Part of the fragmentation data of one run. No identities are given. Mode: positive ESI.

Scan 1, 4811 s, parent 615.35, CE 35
502.505 100
501.904 94
481.139 61
553.731 42
596.344 15

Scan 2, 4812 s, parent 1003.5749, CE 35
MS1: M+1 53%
503.390 100
502.295 70
712.637 50
491.200 25
987.914 21
409.305 18
845.883 9
825.665 9
612.081 8
484.179 7
956.723 5
287.104 4

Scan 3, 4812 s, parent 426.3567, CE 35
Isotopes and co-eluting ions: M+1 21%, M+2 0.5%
368.187 100
266.260 57
284.161 36
298.147 35
248.300 30
369.293 22
312.174 21
265.269 21
270.095 18
283.169 16
256.131 14
297.255 12
367.147 12
156.935 12
267.329 12
299.191 12
241.227 11
182.049 10
242.136 8
269.076 8
247.222 8
249.275 7
196.167 6
311.159 6
168.099 6
255.103 6
227.153 6
257.215 6
167.065 6
228.075 5
410.030 5
325.296 5
177.111 5
326.298 5
181.120 5
163.178 4

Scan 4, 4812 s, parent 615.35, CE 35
502.435 100
503.170 21
320.972 13

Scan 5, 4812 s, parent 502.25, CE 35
484.223 100
361.294 44
441.334 10

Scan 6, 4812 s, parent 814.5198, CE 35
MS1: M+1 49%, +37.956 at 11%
485.193 100
753.645 95
454.407 74
698.365 70
269.173 52
577.391 47
632.601 43
581.910 36
797.365 35
251.231 30
361.178 23
645.392 10

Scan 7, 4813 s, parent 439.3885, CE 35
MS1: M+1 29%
380.399 100
381.384 35
334.239 4

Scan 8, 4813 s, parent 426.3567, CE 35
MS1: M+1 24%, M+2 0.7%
368.216 100
266.242 72
248.160 43
284.060 27
256.217 27
369.331 27
247.311 27
298.304 25
312.193 25
265.236 24
270.214 19
267.280 17
242.059 16
241.157 16
283.117 16
255.198 14
326.212 14
297.275 14
157.110 13
269.288 13
195.069 11
311.204 11
158.063 8
164.025 8
313.254 8
227.095 7
150.138 7
299.212 6
257.116 6
167.002 6
152.980 6
228.140 6
185.126 6
327.352 6
285.215 5
229.239 4

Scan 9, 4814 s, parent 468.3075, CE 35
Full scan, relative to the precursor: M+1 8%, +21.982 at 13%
450.392 100
183.913 16

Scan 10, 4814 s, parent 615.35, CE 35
502.316 100
597.207 16
574.521 9

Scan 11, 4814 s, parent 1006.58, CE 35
826.939 100
363.246 74
945.373 72
981.130 62
504.382 29

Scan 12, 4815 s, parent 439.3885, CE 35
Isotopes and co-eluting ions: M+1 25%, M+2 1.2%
380.373 100
381.417 56

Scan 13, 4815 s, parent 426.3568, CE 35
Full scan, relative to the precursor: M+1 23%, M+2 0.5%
368.195 100
266.249 69
298.130 33
312.266 27
265.202 27
284.119 26
270.222 24
369.250 22
256.116 22
255.109 21
247.249 19
367.272 15
242.104 12
196.141 12
283.189 11
227.999 11
269.114 10
177.212 10
164.098 9
267.260 9
326.121 9
299.218 9
297.039 9
226.981 7
182.015 7
249.234 7
163.114 7
285.193 7
313.316 7
210.160 7
309.194 6
157.057 6
311.113 6
325.303 6
209.153 6
150.106 5

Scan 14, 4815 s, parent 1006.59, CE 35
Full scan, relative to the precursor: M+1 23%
678.951 100
853.809 93
946.830 87
505.257 47
503.364 26

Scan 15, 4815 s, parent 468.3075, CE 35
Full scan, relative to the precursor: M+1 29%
450.385 100
184.078 12

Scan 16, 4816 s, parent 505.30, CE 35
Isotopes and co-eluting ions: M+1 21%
487.224 100
486.254 37
364.272 29
363.275 16
362.292 15
485.179 9
443.238 8
444.242 4

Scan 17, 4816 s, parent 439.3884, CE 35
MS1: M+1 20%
380.376 100
334.218 4
335.311 3

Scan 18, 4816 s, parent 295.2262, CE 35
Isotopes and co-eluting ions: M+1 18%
277.290 100
194.983 3

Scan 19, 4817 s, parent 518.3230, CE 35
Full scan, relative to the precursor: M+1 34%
500.361 100
501.471 79
183.977 41

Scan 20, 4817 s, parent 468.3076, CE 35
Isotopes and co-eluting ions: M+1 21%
450.423 100
184.062 17

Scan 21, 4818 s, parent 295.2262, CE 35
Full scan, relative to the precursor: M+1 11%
277.275 100
259.176 4
195.047 4

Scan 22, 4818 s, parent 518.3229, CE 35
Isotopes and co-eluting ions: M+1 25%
501.463 100
500.380 40
184.122 17
184.965 5

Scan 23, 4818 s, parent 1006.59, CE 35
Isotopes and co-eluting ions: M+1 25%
988.212 100
971.019 72
480.692 51
504.536 38
524.627 35
979.732 32
619.869 24
503.143 22
686.203 20
486.087 18
743.365 15
580.533 15
794.338 13
485.200 10

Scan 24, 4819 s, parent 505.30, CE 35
487.277 100
486.445 30
364.417 17
362.228 14
288.271 7
485.476 5
444.178 5
443.189 4
395.293 3

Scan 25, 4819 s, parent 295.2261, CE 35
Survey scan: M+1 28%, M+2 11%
277.190 100
195.136 5
259.098 3

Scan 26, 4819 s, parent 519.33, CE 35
501.493 100
500.402 52
184.017 22
185.007 4

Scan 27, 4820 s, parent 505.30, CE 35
487.374 100
486.254 62
363.403 20
362.367 19
364.450 16
485.375 13
444.490 9
443.703 8
176.186 4
333.408 4
287.038 3

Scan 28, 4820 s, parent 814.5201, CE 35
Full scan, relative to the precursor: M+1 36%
475.793 100
711.367 55
797.634 54
628.695 53
296.341 48
778.859 46
450.480 33
735.587 28
689.454 27
269.316 22
486.014 21
443.516 19

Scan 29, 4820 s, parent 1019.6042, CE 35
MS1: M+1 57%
1001.726 100

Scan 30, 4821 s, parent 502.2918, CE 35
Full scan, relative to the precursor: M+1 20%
484.226 100
485.225 98
361.337 41
362.351 37
441.235 11
442.329 8
269.286 5
287.205 4
288.269 4

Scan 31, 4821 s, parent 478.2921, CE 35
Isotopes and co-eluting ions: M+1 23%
460.262 100
337.353 49
417.218 6
263.310 5

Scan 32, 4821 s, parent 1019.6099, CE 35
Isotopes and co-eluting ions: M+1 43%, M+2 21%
448.363 100
888.173 64
632.527 49
417.758 11

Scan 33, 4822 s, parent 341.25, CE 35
323.346 100
245.206 4
247.161 4

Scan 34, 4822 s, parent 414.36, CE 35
355.286 100
225.037 24
396.295 16
294.885 9
336.886 9
154.977 6
252.897 5
365.009 4
397.221 3

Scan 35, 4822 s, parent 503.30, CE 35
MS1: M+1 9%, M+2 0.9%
485.274 100
362.336 41
484.275 38
361.294 18
442.345 8
288.338 7
441.488 3

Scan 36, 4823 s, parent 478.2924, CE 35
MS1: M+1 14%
460.300 100
337.405 52
416.922 5

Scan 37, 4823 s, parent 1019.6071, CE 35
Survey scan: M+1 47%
791.100 100
958.589 80
1001.251 70
588.959 38
333.096 22

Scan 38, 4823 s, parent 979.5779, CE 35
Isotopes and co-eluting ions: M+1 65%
502.134 100
478.351 8
361.497 4

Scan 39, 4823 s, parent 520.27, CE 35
501.459 100
502.413 59
185.080 10
184.027 7
415.317 6
335.337 4

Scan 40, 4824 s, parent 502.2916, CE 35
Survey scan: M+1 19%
484.191 100
361.391 44
441.393 10
287.335 5

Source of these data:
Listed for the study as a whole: food metagenome, blank sample
Instrument: LTQ-FT (Thermo Fisher Scientific)
This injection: food: Pork hum; organism: food metagenome
Study: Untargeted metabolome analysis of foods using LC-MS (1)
